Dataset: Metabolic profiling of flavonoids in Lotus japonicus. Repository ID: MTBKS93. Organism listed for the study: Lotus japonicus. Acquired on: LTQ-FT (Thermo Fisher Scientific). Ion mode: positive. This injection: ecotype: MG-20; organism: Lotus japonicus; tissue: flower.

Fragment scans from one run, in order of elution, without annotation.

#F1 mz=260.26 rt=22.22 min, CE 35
98.00:999 242.13:322 99.02:59 243.21:46 140.08:37

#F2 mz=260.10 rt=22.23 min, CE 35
98.01:999 242.15:341 99.01:53 243.23:44 140.14:32

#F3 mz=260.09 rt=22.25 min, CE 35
97.97:999 242.12:305 243.03:39 99.04:39

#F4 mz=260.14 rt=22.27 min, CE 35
98.02:999 242.13:354 99.08:55 243.20:53 140.09:43

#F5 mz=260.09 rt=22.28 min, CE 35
97.99:999 242.10:299 99.01:52 140.15:34 243.16:32

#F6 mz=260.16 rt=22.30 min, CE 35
98.03:999 242.13:333 99.09:49 243.10:49 140.10:40

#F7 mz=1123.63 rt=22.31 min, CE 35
1065.66:999 1066.67:585 1105.67:226 1067.64:168 1106.69:150 994.57:58 1107.73:49 1037.58:46 995.62:39 1095.58:35

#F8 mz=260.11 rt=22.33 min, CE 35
97.99:999 242.15:329 243.23:43 99.09:42 140.12:41

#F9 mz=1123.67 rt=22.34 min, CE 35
1065.63:999 1066.64:565 1105.63:238 1067.61:201 1106.65:150 994.56:88 1107.66:65 1095.63:35 863.52:35 995.60:33

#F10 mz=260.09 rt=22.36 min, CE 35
97.97:999 242.08:324 98.97:58 243.08:46 140.00:32

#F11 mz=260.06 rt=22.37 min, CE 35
98.02:999 242.10:325 99.05:50 243.21:40 140.09:34

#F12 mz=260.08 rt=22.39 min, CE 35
98.01:999 242.12:333 99.01:64 243.08:36

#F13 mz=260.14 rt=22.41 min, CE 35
98.02:999 242.15:331 99.03:52 243.16:46 140.09:30

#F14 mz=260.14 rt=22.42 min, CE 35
98.06:999 242.13:339 99.13:62 243.11:51 140.11:46

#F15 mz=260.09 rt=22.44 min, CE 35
98.02:999 242.12:329 99.06:58 243.08:54 140.02:35

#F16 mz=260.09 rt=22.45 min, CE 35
97.97:999 242.10:329 98.98:60 243.25:46 140.12:41

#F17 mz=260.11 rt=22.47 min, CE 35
97.96:999 242.21:303 99.03:45 140.02:37 243.20:37

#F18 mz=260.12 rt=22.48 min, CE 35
97.98:999 242.10:331 243.06:48 99.10:45 140.08:34

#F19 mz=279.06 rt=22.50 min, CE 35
262.05:999 180.08:745 162.92:349 144.98:150 234.81:139 263.22:102 181.18:45

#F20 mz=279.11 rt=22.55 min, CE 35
262.06:999 180.07:842 162.94:420 145.00:174 234.82:147 263.21:141 181.15:45

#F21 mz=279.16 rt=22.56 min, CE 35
262.10:999 180.08:824 162.98:363 145.03:139 234.83:127 263.20:116 162.33:54 181.19:40

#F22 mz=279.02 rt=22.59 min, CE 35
262.08:999 180.00:829 163.00:401 144.99:161 234.80:130 263.20:82 181.05:47

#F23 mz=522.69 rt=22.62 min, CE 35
361.14:999 391.19:506 504.29:226 262.09:194 440.89:166 359.45:144 463.08:136 472.69:132 390.09:113 342.54:101

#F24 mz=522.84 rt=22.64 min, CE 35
361.26:999 423.82:591 325.06:565 504.28:471 393.06:308 262.05:242 485.93:209 462.88:189 474.93:173 362.42:170

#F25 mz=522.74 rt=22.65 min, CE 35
324.89:999 423.64:800 361.32:753 449.22:288 495.27:287 262.11:275 393.31:266 466.10:229 362.36:178 473.79:134

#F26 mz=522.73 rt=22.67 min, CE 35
423.92:999 325.12:850 423.13:221 324.48:162 361.16:149 261.99:133 390.63:57 393.06:56 271.12:55 162.98:55

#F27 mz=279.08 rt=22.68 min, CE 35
262.04:999 180.02:880 162.89:375 144.96:181 234.90:147 263.10:65 181.15:49 127.09:47

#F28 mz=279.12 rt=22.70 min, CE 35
262.13:999 180.01:903 162.91:410 145.08:159 234.86:152 263.25:135 181.14:54 261.04:42 164.06:37

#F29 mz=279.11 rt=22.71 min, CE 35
180.03:999 262.11:982 162.82:490 144.96:191 234.87:172 261.50:149 263.21:136 181.10:56 163.99:33 127.09:32

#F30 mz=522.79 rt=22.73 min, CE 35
325.08:999 361.22:991 424.01:925 261.98:492 362.18:321 423.32:315 324.35:211 389.30:209 448.91:189 453.25:117

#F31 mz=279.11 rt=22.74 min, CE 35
262.07:999 180.02:886 162.80:408 145.01:187 234.79:137 263.20:129 181.14:47 127.13:38

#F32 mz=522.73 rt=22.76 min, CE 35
324.94:999 423.53:991 424.27:521 361.17:351 262.30:249 504.56:218 503.25:164 443.13:160 502.06:151 392.14:145

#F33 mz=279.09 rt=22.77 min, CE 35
262.09:999 180.12:800 162.88:394 144.97:157 234.78:139 263.18:99 181.06:61

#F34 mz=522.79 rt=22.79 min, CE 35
361.29:999 391.96:421 390.73:401 324.97:369 262.12:357 504.35:290 423.82:289 261.18:211 423.09:185 457.20:176

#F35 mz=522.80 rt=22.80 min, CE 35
393.09:999 361.17:726 324.86:553 506.01:504 362.11:463 423.44:373 424.26:329 389.12:306 475.01:304 450.20:300

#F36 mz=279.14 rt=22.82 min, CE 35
262.07:999 180.14:772 162.89:382 234.97:140 263.24:95 145.07:94 181.16:53

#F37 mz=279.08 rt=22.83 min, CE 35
262.05:999 180.14:919 162.92:356 144.99:191 234.78:178 263.12:132 235.84:42 181.01:41 163.97:40 162.25:31

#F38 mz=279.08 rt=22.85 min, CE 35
262.10:999 180.14:797 162.96:377 145.01:156 234.88:147 263.18:96 181.13:45

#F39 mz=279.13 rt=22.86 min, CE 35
262.12:999 180.06:816 162.93:338 144.98:161 234.81:138 263.22:112 181.19:65

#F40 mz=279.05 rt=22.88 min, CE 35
262.02:999 179.97:827 162.90:376 234.80:145 145.10:142 263.14:85 181.11:34

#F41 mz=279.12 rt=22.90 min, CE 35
262.08:999 180.02:850 162.91:454 145.01:170 234.81:159 263.06:117 181.14:42

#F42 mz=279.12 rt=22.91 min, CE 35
262.09:999 180.07:832 162.89:404 144.90:167 234.86:148 263.15:97 181.14:32

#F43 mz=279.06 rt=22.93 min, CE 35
262.14:999 180.07:775 162.89:330 145.00:158 234.85:118 263.17:108 181.16:33

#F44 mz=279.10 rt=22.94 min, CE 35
262.17:999 180.05:968 162.89:494 145.04:190 261.56:152 234.83:151 263.21:130 181.10:67 85.04:31

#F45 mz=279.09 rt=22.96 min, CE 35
262.04:999 180.03:869 162.84:427 144.99:167 234.95:116 263.17:113 181.16:36

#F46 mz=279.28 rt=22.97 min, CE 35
262.07:999 180.02:823 162.88:430 234.92:170 145.05:162 263.21:133 181.19:61

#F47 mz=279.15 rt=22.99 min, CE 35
180.05:999 262.15:947 162.82:401 145.02:183 234.80:158 261.53:148 263.08:133 181.12:48 127.13:36

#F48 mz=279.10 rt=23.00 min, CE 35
262.08:999 180.03:860 163.01:372 144.94:165 234.78:112 263.19:105 181.14:41 162.13:40

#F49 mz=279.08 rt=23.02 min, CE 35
262.13:999 180.08:876 162.83:437 144.97:163 234.82:150 261.45:145 263.22:131 181.08:45

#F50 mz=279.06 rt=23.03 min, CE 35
262.13:999 180.14:837 163.00:342 145.03:179 234.81:137 263.22:107 162.34:44 181.11:44

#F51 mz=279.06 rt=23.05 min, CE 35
180.02:999 262.12:981 162.98:434 145.07:190 261.42:145 234.89:125 263.11:117 181.06:55

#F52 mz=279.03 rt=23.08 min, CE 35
262.06:999 180.02:820 162.93:389 234.81:152 145.05:148 263.19:65 162.32:53 181.14:47

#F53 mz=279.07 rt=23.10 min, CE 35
262.05:999 180.03:771 162.93:320 234.87:169 144.92:144 263.17:74 162.26:57

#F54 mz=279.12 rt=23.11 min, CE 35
262.07:999 180.05:848 162.88:412 144.99:175 234.82:135 263.19:118 181.07:46

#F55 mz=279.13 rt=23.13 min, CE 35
262.15:999 180.00:980 162.91:427 144.96:176 234.90:165 261.44:149 263.26:116 181.01:71 126.98:35 163.99:33

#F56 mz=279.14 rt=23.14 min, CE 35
262.04:999 180.01:783 162.95:339 145.05:170 234.82:143 263.23:100 181.10:48 162.33:35

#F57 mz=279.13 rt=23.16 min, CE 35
262.04:999 180.07:821 162.99:335 145.05:165 234.82:113 263.19:85 162.33:54

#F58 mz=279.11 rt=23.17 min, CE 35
262.17:999 180.02:936 162.92:404 234.73:167 261.56:157 145.07:131 263.22:96 181.11:42 162.31:40

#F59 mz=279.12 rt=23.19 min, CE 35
262.06:999 180.08:823 162.90:414 144.92:162 234.79:133 263.21:85 181.18:43

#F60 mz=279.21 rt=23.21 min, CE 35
262.03:999 180.03:947 162.83:400 144.90:139 234.89:123 263.20:120 181.05:49
